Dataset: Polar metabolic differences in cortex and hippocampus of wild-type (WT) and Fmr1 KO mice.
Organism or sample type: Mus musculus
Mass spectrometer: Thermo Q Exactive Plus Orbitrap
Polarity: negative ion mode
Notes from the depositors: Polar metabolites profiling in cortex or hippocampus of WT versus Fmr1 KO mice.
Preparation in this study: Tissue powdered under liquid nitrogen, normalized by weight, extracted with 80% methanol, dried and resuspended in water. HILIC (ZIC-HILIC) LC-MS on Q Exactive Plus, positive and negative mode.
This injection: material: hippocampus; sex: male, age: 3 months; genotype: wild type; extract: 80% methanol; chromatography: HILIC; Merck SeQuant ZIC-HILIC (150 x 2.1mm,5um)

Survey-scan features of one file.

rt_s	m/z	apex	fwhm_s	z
169	131.035	3.9e5	14	-
169	120.055	3.9e5	16	-
169	171.067	3.5e5	16	-
169	157.051	3.3e5	14	-
169	130.040	3.1e5	19	-
169	134.035	3.1e5	16	-
169	121.051	3.1e5	19	-
169	148.051	3.0e5	16	-
169	105.045	2.9e5	16	-
169	90.008	2.6e5	137	-
169	82.028	2.6e5	41	-
169	92.024	2.5e5	16	-
169	150.066	2.5e5	16	-
169	136.050	2.5e5	16	-
169	133.051	2.5e5	20	-
169	159.067	2.4e5	14	-
169	147.067	2.4e5	9	-
169	186.078	2.4e5	16	-
169	122.035	2.1e5	10	-
169	82.040	2.0e5	10	-
169	175.062	1.8e5	16	-
169	81.044	1.8e5	16	-
169	144.056	1.6e5	14	-
169	162.066	1.5e5	29	-
169	172.062	1.4e5	16	-
169	173.046	1.4e5	13	-
169	177.077	1.4e5	12	-
169	146.071	1.3e5	20	-
169	213.089	1.3e5	14	-
169	189.077	1.3e5	16	-
169	138.066	1.2e5	9	-
169	108.019	1.2e5	43	-
169	202.073	1.2e5	9	-
169	146.035	1.1e5	13	-
169	184.062	1.0e5	10	-
169	212.094	1.0e5	9	-
169	160.051	9.8e4	14	-
169	133.040	9.7e4	13	-
169	116.024	9.6e4	13	-
169	108.055	9.6e4	10	-
